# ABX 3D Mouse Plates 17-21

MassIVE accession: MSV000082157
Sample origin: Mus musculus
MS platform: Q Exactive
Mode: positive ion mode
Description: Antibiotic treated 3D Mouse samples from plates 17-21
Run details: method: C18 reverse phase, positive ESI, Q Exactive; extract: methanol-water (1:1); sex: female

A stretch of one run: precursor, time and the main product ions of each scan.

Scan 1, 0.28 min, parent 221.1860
peak_mz: 86.0965 104.1070 149.0120 156.9743 160.9977 162.0004 170.9904 179.9904 184.0125 190.1077 195.9360 197.9517 198.0009 198.9828 199.0009 215.9630 216.9958
Abund: 43 599 57 72 57 131 54 308 69 52 234 1000 52 275 44 412 123

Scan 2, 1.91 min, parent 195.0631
peak_mz: 58.0656 71.9522 72.9373 107.0493 113.9637 131.9744 135.0440 136.0473 172.9525
Abund: 207 113 201 46 1000 350 813 114 96

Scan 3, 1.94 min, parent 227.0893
peak_mz: 63.8886 69.9907 140.0690 157.2053 183.0636 185.9269 203.9384 208.9442 209.0780 227.0891
Abund: 12 14 14 14 16 29 86 64 143 1000

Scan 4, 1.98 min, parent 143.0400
peak_mz: 60.9871 78.9973 84.9598 97.0076 102.0130 102.9703 118.9672 120.0236
Abund: 46 67 650 232 93 106 63 1000

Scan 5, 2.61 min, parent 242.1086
peak_mz: 63.8895 128.0707 188.1689 207.9995 242.1071
Abund: 94 469 108 140 1000

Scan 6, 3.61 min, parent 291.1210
peak_mz: 81.0700 95.0495 105.0699 109.0649 119.0855 124.0801 135.0809 137.0606 143.0851 147.0805 291.1204
Abund: 90 47 51 49 52 45 65 46 77 64 1000

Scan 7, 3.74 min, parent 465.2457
peak_mz: 91.1114 95.0490 139.9131 184.0744 465.2455
Abund: 58 61 63 69 1000

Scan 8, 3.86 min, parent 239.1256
peak_mz: 91.0541 160.8460 162.0010 181.0264 189.0916 192.9105 193.1010 239.1253
Abund: 37 26 31 29 29 135 47 1000

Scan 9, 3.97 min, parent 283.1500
peak_mz: 81.0336 84.9597 95.0089 95.0489 111.0447 159.1984 167.9926 231.8993 236.8782 251.1263 269.2435 283.1501
Abund: 94 94 61 135 73 76 68 106 115 95 71 1000

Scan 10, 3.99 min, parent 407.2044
peak_mz: 73.0680 81.0700 94.0838 129.0550 131.0855 407.2012
Abund: 51 64 55 109 69 1000

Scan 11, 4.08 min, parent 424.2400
peak_mz: 52.0091 69.0700 97.0646 107.0489 117.0699 129.0545 230.9375 406.2285 424.2387
Abund: 35 40 44 45 50 87 57 61 1000

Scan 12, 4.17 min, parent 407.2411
peak_mz: 69.0703 71.0859 91.0544 97.0647 107.0853 109.0647 121.0646 129.0549 167.0691 315.1958 407.2459
Abund: 61 38 46 40 50 66 42 46 44 59 1000

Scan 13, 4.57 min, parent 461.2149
peak_mz: 62.0606 277.1082 279.1208 303.1189 319.2280 415.1713 461.2098
Abund: 126 68 134 93 115 125 1000

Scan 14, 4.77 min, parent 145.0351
peak_mz: 62.9294 84.9597 97.0075 103.0543 103.9555 117.0698 120.9649 121.9661 122.0192
Abund: 125 72 73 42 75 159 61 549 1000

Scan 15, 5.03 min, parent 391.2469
peak_mz: 55.0184 71.0856 79.0544 93.0696 95.0493 105.0696 107.0486 111.0436 129.0546 133.0644 137.0589 147.0803 151.1116 157.1021 159.1169 161.0953 169.1013 184.0736 189.1265 271.2043 281.1924 391.2478
Abund: 48 37 41 72 40 44 46 40 43 53 36 41 52 35 48 38 48 36 42 36 43 1000

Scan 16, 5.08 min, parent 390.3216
peak_mz: 57.0338 67.0545 71.0858 79.0545 81.0337 81.0701 83.0494 93.0699 99.0805 105.0702 107.0491 119.0858 121.0650 133.0643 147.0808 149.0965 229.9839 265.1109 299.2018 314.0368 349.1486
Abund: 595 838 944 943 719 1000 617 603 723 751 687 816 638 567 543 568 455 542 496 626 638

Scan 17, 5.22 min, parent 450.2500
peak_mz: 124.0459 125.0232 200.9438 233.1177 239.0891 321.1685 450.2559
Abund: 174 141 160 174 157 197 1000

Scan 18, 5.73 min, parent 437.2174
peak_mz: 86.0213 95.0102 148.1603 153.0517 184.0733 277.1039
Abund: 161 225 167 323 324 1000

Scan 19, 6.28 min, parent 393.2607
peak_mz: 57.0702 67.0544 81.0699 107.0852 119.0854 124.9988 184.0728 317.2850 368.8888 393.2611
Abund: 13 9 20 10 13 11 36 12 12 1000

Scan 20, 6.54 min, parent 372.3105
peak_mz: 71.0857 81.0699 97.1011 99.0804 125.0958 184.0729 289.8057 292.8912 312.9714 328.8849 372.3102
Abund: 400 248 400 315 288 302 189 176 181 198 1000

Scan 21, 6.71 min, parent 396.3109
peak_mz: 55.9350 57.0704 74.0118 83.0494 86.0967 90.9476 94.0359 95.0857 161.8877 184.0732 297.9544
Abund: 475 896 482 484 926 813 580 785 536 1000 644

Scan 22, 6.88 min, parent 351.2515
peak_mz: 67.0544 69.0701 79.0541 81.0700 93.0698 95.0854 99.0802 105.0978 107.0851 121.1012 179.1429 201.0430 209.1147 291.2294 306.3513 308.2565 351.2499
Abund: 10 8 8 10 16 11 11 8 8 9 9 10 13 9 8 10 1000

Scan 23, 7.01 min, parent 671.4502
peak_mz: 64.9536 86.0963 118.0894 146.9828 184.0732 309.7429 347.2201 668.9940
Abund: 51 205 55 65 1000 63 114 64

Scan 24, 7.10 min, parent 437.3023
peak_mz: 95.0859 131.0138 184.0733 203.2232 211.7987 437.3020
Abund: 40 34 164 39 35 1000

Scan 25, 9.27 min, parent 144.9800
peak_mz: 62.9294 103.9555 121.9661 144.9820
Abund: 214 128 1000 42

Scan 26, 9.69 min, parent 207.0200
peak_mz: 115.9641 133.9746 184.0016
Abund: 1000 254 114

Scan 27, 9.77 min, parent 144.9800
peak_mz: 62.9295 103.9556 121.9661 144.9821
Abund: 234 139 1000 46

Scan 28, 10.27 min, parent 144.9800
peak_mz: 62.9294 103.9555 121.9661 144.9824
Abund: 228 109 1000 41

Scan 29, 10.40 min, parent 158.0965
peak_mz: 90.9769 102.0910 117.9595 158.0964
Abund: 121 62 110 1000

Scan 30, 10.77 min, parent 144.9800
peak_mz: 62.9295 103.9555 121.9661
Abund: 177 107 1000

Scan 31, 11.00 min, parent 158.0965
peak_mz: 50.9753 54.0636 54.9255 90.9766 117.9593 158.0964
Abund: 32 33 40 384 66 1000

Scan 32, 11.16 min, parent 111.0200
peak_mz: 70.0654 76.9467
Abund: 1000 219

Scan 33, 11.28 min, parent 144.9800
peak_mz: 62.9294 103.9554 121.9661 144.9820
Abund: 187 113 1000 57
